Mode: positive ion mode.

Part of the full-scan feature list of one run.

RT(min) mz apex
14.94 520.489 2.8e1
14.94 548.513 2.5e1
14.94 156.989 1.4e1
14.94 182.190 1.4e1
14.95 550.533 3.9e1
14.95 244.885 2.5e1
14.95 483.272 2.3e1
14.95 658.620 2.1e1
14.95 466.421 1.9e1
14.95 589.544 1.3e1
14.96 580.584 3.2e1
14.96 622.618 3.0e1
14.96 114.014 2.2e1
14.96 467.273 1.8e1
14.96 652.647 1.6e1
14.96 575.518 1.3e1
14.97 245.884 3.9e1
14.97 606.594 3.5e1
14.97 605.576 1.4e1
14.97 567.558 1.2e1
14.97 490.447 9.1e0
14.98 539.195 4.8e1
14.98 634.629 3.6e1
14.98 633.621 1.7e1
14.98 524.512 2.9e1
14.98 498.492 1.8e1
14.98 285.914 1.7e1
14.98 314.281 1.4e1
14.98 645.609 1.2e1
14.99 576.544 2.9e1
14.99 639.135 2.4e1
15.00 508.488 3.0e1
15.00 620.602 2.8e1
15.00 622.637 2.7e1
15.01 245.879 5.1e1
15.01 247.883 1.3e1
15.01 589.563 9.1e0
15.02 241.886 3.0e1
15.02 540.553 2.4e1
15.02 702.673 1.3e1
15.03 138.980 3.8e1
15.03 482.459 3.0e1
15.03 646.624 2.3e1
15.03 553.554 1.9e1
15.03 521.485 1.7e1
15.03 523.488 1.7e1
15.03 656.604 1.6e1
15.03 603.566 1.5e1
15.03 167.990 1.4e1
15.03 284.912 5.5e1
15.03 145.955 4.5e1
15.03 550.538 3.2e1
15.03 520.482 3.0e1
15.03 564.543 2.8e1
15.03 632.611 2.7e1
15.03 602.556 2.1e1
15.03 470.464 1.8e1
15.04 546.489 3.1e1
15.04 311.256 2.8e1
15.04 664.672 1.5e1
15.04 109.518 9.1e0
15.05 578.554 4.5e1
15.05 506.464 2.8e1
15.05 648.653 2.8e1
15.05 575.542 2.0e1
15.05 579.568 1.5e1
15.05 285.908 1.1e1
15.05 694.717 1.0e1
15.06 541.195 3.3e1
15.06 538.521 2.9e1
15.06 544.487 2.3e1
15.06 690.680 1.8e1
15.06 629.572 1.5e1
15.06 696.667 9.1e0
15.06 682.144 8.1e0
15.07 552.549 4.3e1
15.07 609.608 2.5e1
15.07 597.603 1.6e1
15.07 641.118 1.2e1
15.08 592.574 3.5e1
15.08 590.557 3.2e1
15.08 103.957 1.8e1
15.08 102.090 9.1e0
15.09 223.989 4.2e1
15.09 146.984 2.5e1
15.09 563.530 2.4e1
15.09 588.545 2.3e1
15.09 525.517 1.7e1
15.09 663.622 1.5e1
15.09 639.147 1.5e1
15.09 546.505 2.7e1
15.09 664.661 2.4e1
15.09 313.901 2.0e1
15.09 661.645 1.6e1
15.09 642.587 1.3e1
15.09 516.459 9.1e0
15.10 144.984 4.7e1
15.10 574.526 3.1e1
15.10 670.599 1.6e1
15.10 570.485 1.5e1
15.10 504.457 1.4e1
15.10 617.580 1.3e1
15.10 668.692 9.8e0
15.11 618.589 3.4e1
15.11 480.447 2.5e1
15.11 523.506 1.9e1
15.12 142.994 3.4e1
15.12 567.568 1.7e1
15.12 137.967 1.5e1
15.12 639.649 1.5e1
15.12 603.581 1.2e1
15.13 496.479 3.6e1
15.13 508.484 3.5e1
15.13 565.555 2.6e1
15.13 456.456 1.7e1
15.13 185.988 1.2e1
15.14 245.883 5.0e1
15.14 586.528 2.7e1
15.14 553.542 2.4e1
15.14 101.961 1.2e1
15.14 102.125 9.1e0
15.14 182.962 6.3e1
15.14 145.958 5.2e1
15.14 523.510 2.4e1
15.14 577.533 2.4e1
15.14 509.480 2.3e1
15.14 542.446 1.7e1
15.14 125.972 1.7e1
15.14 656.597 1.4e1
15.14 102.508 1.3e1
15.14 485.492 1.0e1
15.14 443.319 9.1e0
15.15 165.989 4.3e1
15.15 465.253 3.8e1
15.15 622.627 3.3e1
15.15 582.586 3.0e1
15.15 241.893 2.3e1
15.15 539.540 2.2e1
15.15 638.646 1.9e1
15.15 700.665 1.7e1
15.15 698.653 1.6e1
15.15 111.276 1.2e1
15.15 178.986 9.1e0
15.16 564.551 4.3e1
15.16 526.535 3.1e1
15.16 539.194 2.1e1
15.16 647.617 1.8e1
15.16 583.603 1.3e1
15.16 508.264 1.3e1
15.17 142.990 4.4e1
15.17 550.523 3.6e1
15.17 648.638 3.5e1
15.17 117.962 2.6e1
15.17 546.491 2.6e1
15.17 664.660 2.0e1
15.17 579.552 1.9e1
15.17 506.263 1.1e1
15.18 101.010 4.3e1
15.18 580.585 3.9e1
15.18 512.516 3.4e1
15.18 520.491 2.9e1
15.18 110.018 2.8e1
15.18 467.271 2.6e1
15.18 413.296 2.2e1
15.18 113.964 2.1e1
15.18 597.604 2.0e1
15.18 124.968 1.5e1
15.19 534.501 4.5e1
15.19 568.569 3.2e1
15.19 553.555 2.7e1
15.19 676.649 2.6e1
15.20 496.481 3.9e1
15.20 256.914 3.0e1
15.20 114.015 2.8e1
15.20 650.653 2.8e1
15.20 547.487 1.8e1
15.20 495.453 1.7e1
15.20 442.447 9.3e0
15.20 101.507 4.8e1
15.20 338.341 3.1e1
15.20 286.903 2.3e1
15.20 504.455 2.1e1
15.20 113.516 1.9e1
15.20 521.492 1.8e1
15.20 302.891 1.2e1
15.20 136.020 1.1e1
15.21 453.782 3.5e1
15.21 588.554 2.7e1
15.21 110.016 2.5e1
15.21 558.497 2.4e1
15.21 544.474 2.0e1
15.21 101.965 1.6e1
15.21 111.278 1.3e1
15.21 336.324 1.2e1
15.21 183.963 1.2e1
15.21 102.092 8.1e0
15.22 548.517 4.7e1
15.22 560.511 3.3e1
15.22 117.958 2.7e1
15.22 518.467 2.2e1
15.22 103.963 1.9e1
15.22 629.583 1.5e1
15.22 183.954 1.4e1
15.22 313.910 1.4e1
15.22 481.441 1.1e1
15.22 188.976 9.6e0
15.22 451.786 8.3e0
15.23 576.545 4.9e1
15.23 554.556 4.0e1
15.23 146.981 3.4e1
15.23 630.599 2.8e1
15.23 481.450 9.1e0
15.24 606.596 4.4e1
15.24 634.615 3.7e1
15.24 658.612 2.5e1
15.25 604.574 4.3e1
15.25 563.526 2.2e1
15.25 499.493 1.4e1
15.25 113.513 1.3e1
15.25 520.481 4.9e1
15.25 590.565 3.4e1
15.25 447.243 2.6e1
15.25 569.581 1.8e1
15.25 677.671 1.4e1
15.25 456.444 1.0e1
15.26 245.880 5.2e1
15.26 223.989 4.3e1
15.26 508.477 3.9e1
15.26 526.522 3.9e1
15.26 664.662 2.9e1
15.26 551.524 2.6e1
15.27 522.493 4.4e1
15.27 660.626 3.2e1
15.27 482.465 3.0e1
15.27 674.661 2.6e1
15.27 480.451 2.3e1
15.27 156.989 2.3e1
15.27 401.290 1.5e1
15.27 639.147 1.2e1
15.28 592.581 4.2e1
15.28 577.549 3.0e1
15.28 117.961 2.8e1
15.28 591.571 2.3e1
15.28 508.276 1.9e1
15.28 102.507 1.5e1
15.28 110.972 1.2e1
15.28 443.333 1.0e1
15.28 302.985 9.1e0
15.29 549.517 2.6e1
15.29 631.589 2.1e1
15.29 336.315 1.1e1
15.30 552.545 5.9e1
15.30 566.556 4.9e1
15.30 284.913 4.2e1
15.30 555.565 2.4e1
15.30 572.520 2.4e1
15.30 678.670 2.4e1
15.30 614.555 2.3e1
15.30 579.561 2.3e1
15.30 182.191 2.0e1
15.30 547.501 1.8e1
15.30 167.986 1.7e1
15.31 564.550 6.0e1
15.31 540.541 4.3e1
15.31 494.466 3.0e1
15.31 465.259 2.4e1
15.31 314.273 2.0e1
15.31 628.574 2.0e1
15.31 673.635 1.6e1
15.31 102.513 9.1e0
15.31 624.632 3.5e1
15.31 519.464 1.9e1
15.31 113.968 1.7e1
15.32 593.269 3.9e1
15.32 526.531 3.6e1
15.32 630.591 2.9e1
15.32 565.539 2.5e1
15.32 532.489 2.4e1
15.32 569.587 2.1e1
15.32 603.558 1.9e1
15.32 124.966 1.5e1
15.32 484.380 1.4e1
15.32 105.960 1.3e1
15.33 100.960 2.8e1
15.33 645.604 2.3e1
15.33 714.655 1.7e1
15.33 639.161 1.1e1
15.33 493.459 1.1e1
15.34 145.953 4.8e1
15.34 662.655 3.8e1
15.34 546.496 3.6e1
15.34 637.638 2.7e1
15.35 507.266 5.9e1
15.35 608.609 5.6e1
15.35 636.623 4.4e1
15.35 481.313 2.7e1
15.35 607.590 2.5e1
15.35 686.629 1.8e1
15.36 223.987 4.5e1
15.36 590.557 4.4e1
15.36 610.630 3.8e1
15.36 575.544 2.1e1
15.36 452.403 1.9e1
15.36 514.530 1.8e1
15.36 527.526 1.6e1
15.36 441.332 1.5e1
15.36 650.646 4.3e1
15.36 574.533 4.2e1
15.36 646.625 3.6e1
15.36 621.611 2.8e1
15.36 244.888 2.2e1
15.36 611.599 2.1e1
15.36 665.674 2.1e1
15.36 103.957 2.0e1
15.36 716.699 1.4e1
15.36 687.651 1.4e1
15.36 125.976 1.3e1
15.36 482.304 9.1e0
15.36 731.734 8.0e0
15.37 650.657 4.1e1
15.37 523.499 2.8e1
15.37 603.572 2.5e1
15.37 468.457 1.7e1
15.37 500.505 1.5e1
15.37 187.982 1.3e1
15.38 548.517 5.0e1
15.38 510.502 4.7e1
15.38 579.570 4.0e1
15.38 688.659 2.7e1
15.38 605.580 2.6e1
15.38 480.453 2.3e1
15.38 470.472 2.3e1
15.38 427.309 2.1e1
15.38 509.486 2.0e1
15.38 102.128 1.9e1
15.38 224.988 1.4e1
15.38 105.954 1.4e1
15.38 726.695 1.1e1
15.39 588.546 4.3e1
15.39 652.639 3.3e1
15.39 492.437 2.0e1
15.40 553.558 2.9e1
15.40 664.654 2.8e1
15.40 676.661 2.8e1
15.40 619.577 2.2e1
15.40 247.878 1.4e1
15.40 125.971 1.1e1
15.41 580.573 5.6e1
15.41 186.982 5.3e1
15.41 482.470 3.5e1
15.41 600.550 3.3e1
15.41 504.450 2.5e1
15.41 241.887 1.9e1
15.41 689.683 1.4e1
15.41 167.984 1.4e1
15.41 718.721 1.2e1
15.42 593.581 3.8e1
15.42 549.513 2.5e1
15.42 544.483 2.2e1
15.42 454.429 2.2e1
15.42 657.599 2.1e1
15.42 536.512 6.1e1
15.42 284.912 4.2e1
15.42 712.667 1.3e1
15.42 663.470 1.2e1
15.43 522.499 6.0e1
15.43 568.577 4.1e1
15.43 560.516 3.7e1
15.43 138.978 3.7e1
15.43 663.676 1.7e1
15.43 698.661 1.7e1
15.43 732.730 1.2e1
15.44 576.541 4.8e1
15.44 634.628 4.8e1
15.44 602.564 4.2e1
15.45 674.636 4.2e1
15.45 577.544 3.8e1
15.45 537.500 2.8e1
15.45 559.499 2.3e1
15.45 286.904 2.2e1
15.45 495.478 1.4e1
15.46 594.598 5.3e1
15.46 114.015 2.6e1
15.46 684.643 2.3e1
15.46 136.026 1.8e1
15.46 716.687 1.8e1
15.46 716.219 8.1e0
15.47 622.626 5.8e1
15.47 522.506 4.4e1
15.47 553.553 3.2e1
15.47 659.638 2.6e1
15.47 630.595 3.9e1
15.47 496.481 3.8e1
15.47 664.662 3.5e1
15.47 678.685 3.0e1
15.47 702.667 2.9e1
15.47 546.504 2.9e1
15.47 597.607 2.8e1
15.47 649.643 2.4e1
15.47 102.128 1.5e1
